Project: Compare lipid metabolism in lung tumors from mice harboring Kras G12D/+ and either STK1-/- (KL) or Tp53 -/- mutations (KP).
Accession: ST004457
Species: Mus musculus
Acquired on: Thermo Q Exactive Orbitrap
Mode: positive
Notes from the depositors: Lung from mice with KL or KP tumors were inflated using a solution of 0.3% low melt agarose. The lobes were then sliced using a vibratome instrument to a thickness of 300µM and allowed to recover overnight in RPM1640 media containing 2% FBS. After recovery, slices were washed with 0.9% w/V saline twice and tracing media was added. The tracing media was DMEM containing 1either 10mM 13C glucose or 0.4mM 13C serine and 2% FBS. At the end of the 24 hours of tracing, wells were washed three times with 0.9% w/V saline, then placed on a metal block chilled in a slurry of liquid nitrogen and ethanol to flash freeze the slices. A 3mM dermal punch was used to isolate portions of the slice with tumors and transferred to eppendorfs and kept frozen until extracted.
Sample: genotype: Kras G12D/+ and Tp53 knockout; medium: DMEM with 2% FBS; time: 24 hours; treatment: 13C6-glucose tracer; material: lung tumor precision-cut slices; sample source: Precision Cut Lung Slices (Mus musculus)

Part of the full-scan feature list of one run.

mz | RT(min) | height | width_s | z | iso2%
825.683 | 13.23 | 6.7e6 | 8 | 1 | 16
643.529 | 13.23 | 5.0e6 | 6 | 1 | 12
628.528 | 13.23 | 2.5e6 | 6 | 1 | -
665.511 | 13.23 | 1.9e6 | 6 | 1 | -
618.545 | 13.23 | 9.4e5 | 6 | - | -
702.587 | 13.23 | 7.7e5 | 5 | - | -
698.629 | 13.23 | 7.6e5 | 5 | 1 | -
710.571 | 13.25 | 3.3e6 | 13 | 1 | 19
698.254 | 13.25 | 3.2e6 | 5 | 1 | 39
625.519 | 13.25 | 2.5e6 | 6 | 1 | -
806.646 | 13.25 | 1.4e6 | 9 | 1 | -
927.821 | 13.25 | 1.3e6 | 15 | - | -
666.545 | 13.25 | 1.2e6 | 6 | 1 | -
626.572 | 13.25 | 1.1e6 | 7 | - | -
880.735 | 13.25 | 7.3e5 | 9 | - | -
1000.812 | 13.25 | 6.9e5 | 8 | - | -
713.581 | 13.26 | 3.2e6 | 8 | 1 | 22
772.675 | 13.26 | 1.9e6 | 5 | 1 | -
692.625 | 13.26 | 1.6e6 | 16 | - | -
608.527 | 13.26 | 8.5e5 | 5 | - | -
858.794 | 13.26 | 8.1e5 | 30 | - | -
884.769 | 13.26 | 7.3e5 | 27 | - | -
933.849 | 13.26 | 6.9e5 | 28 | - | -
894.702 | 13.26 | 6.3e5 | 6 | - | -
903.732 | 13.26 | 6.3e5 | 7 | - | -
848.615 | 13.27 | 4.8e6 | 6 | 1 | 17
766.655 | 13.27 | 3.5e6 | 5 | 1 | 14
791.694 | 13.27 | 3.3e6 | 18 | 1 | -
616.529 | 13.27 | 2.8e6 | 6 | - | -
877.725 | 13.27 | 2.6e6 | 11 | 1 | 19
775.667 | 13.27 | 2.2e6 | 5 | 1 | -
1136.803 | 13.27 | 2.0e6 | 6 | 1 | 28
931.842 | 13.27 | 2.0e6 | 23 | - | -
582.582 | 13.27 | 1.8e6 | 5 | 1 | -
644.521 | 13.27 | 1.7e6 | 5 | - | -
716.604 | 13.27 | 1.2e6 | 4 | 1 | -
955.852 | 13.27 | 9.6e5 | 11 | 1 | 76
601.550 | 13.27 | 8.2e5 | 6 | - | -
951.740 | 13.27 | 6.8e5 | 9 | - | -
891.667 | 13.27 | 4.9e6 | 6 | 1 | 87
641.511 | 13.27 | 2.8e6 | 5 | 1 | -
632.597 | 13.27 | 2.7e6 | 5 | - | -
1276.353 | 13.27 | 2.3e6 | 9 | 1 | -
1279.352 | 13.27 | 2.3e6 | 8 | 1 | 40
905.737 | 13.27 | 2.1e6 | 8 | - | -
872.637 | 13.27 | 1.5e6 | 20 | - | -
735.598 | 13.27 | 1.3e6 | 5 | 1 | -
827.662 | 13.27 | 1.3e6 | 8 | - | -
835.758 | 13.27 | 1.3e6 | 19 | 1 | -
566.513 | 13.27 | 1.0e6 | 6 | - | -
606.535 | 13.27 | 9.8e5 | 5 | - | -
604.602 | 13.27 | 9.1e5 | 5 | - | -
884.799 | 13.27 | 6.9e5 | 25 | - | -
619.529 | 13.28 | 3.2e6 | 6 | 1 | -
745.621 | 13.28 | 3.1e6 | 6 | 1 | -
622.539 | 13.28 | 2.7e6 | 6 | 1 | -
901.726 | 13.28 | 2.1e6 | 13 | - | -
598.540 | 13.28 | 1.5e6 | 6 | 1 | -
563.503 | 13.28 | 1.2e6 | 6 | - | -
804.590 | 13.29 | 6.8e6 | 5 | 1 | -
614.586 | 13.29 | 2.3e6 | 5 | 1 | -
540.534 | 13.29 | 1.5e6 | 5 | 1 | -
617.532 | 13.29 | 1.2e6 | 5 | - | -
888.800 | 13.29 | 8.4e5 | 15 | - | -
1074.773 | 13.29 | 7.0e5 | 6 | 1 | -
952.804 | 13.29 | 6.6e5 | 15 | - | -
689.581 | 13.30 | 5.5e6 | 5 | 1 | 24
686.571 | 13.30 | 5.2e6 | 6 | 1 | -
718.610 | 13.30 | 3.2e6 | 6 | 1 | -
1278.352 | 13.30 | 3.0e6 | 9 | - | -
846.636 | 13.30 | 1.7e6 | 5 | 1 | -
785.617 | 13.30 | 1.6e6 | 5 | - | -
682.634 | 13.30 | 1.3e6 | 5 | 1 | -
633.600 | 13.30 | 1.3e6 | 5 | - | -
828.646 | 13.30 | 1.1e6 | 11 | - | -
860.803 | 13.30 | 7.8e5 | 57 | - | -
932.807 | 13.30 | 7.4e5 | 19 | - | -
660.613 | 13.30 | 7.0e5 | 13 | - | -
669.544 | 13.30 | 6.6e5 | 7 | - | -
856.745 | 13.30 | 6.4e5 | 5 | - | -
672.554 | 13.31 | 1.0e6 | 6 | - | -
808.622 | 13.31 | 7.8e5 | 8 | - | -
801.685 | 13.32 | 2.2e6 | 5 | 1 | 19
1574.329 | 13.32 | 1.7e6 | 4 | 1 | 43
832.659 | 13.32 | 8.9e5 | 9 | 1 | -
869.673 | 13.33 | 5.3e6 | 13 | 1 | 41
798.691 | 13.33 | 4.3e6 | 5 | 1 | -
850.668 | 13.33 | 3.7e6 | 7 | 1 | 17
818.704 | 13.33 | 2.8e6 | 8 | - | -
630.618 | 13.33 | 1.8e6 | 4 | 1 | -
873.688 | 13.33 | 1.1e6 | 8 | - | -
792.670 | 13.33 | 2.8e6 | 6 | 1 | 21
1600.345 | 13.35 | 6.9e6 | 5 | 1 | 60
757.593 | 13.35 | 1.9e6 | 15 | - | -
748.586 | 13.35 | 1.7e6 | 7 | 1 | -
648.629 | 13.35 | 1.2e6 | 5 | - | -
751.596 | 13.35 | 7.1e5 | 5 | - | -
1584.316 | 13.36 | 8.8e5 | 6 | 1 | 71
844.722 | 13.37 | 6.8e5 | 13 | - | -
851.640 | 13.38 | 2.1e6 | 8 | 1 | -
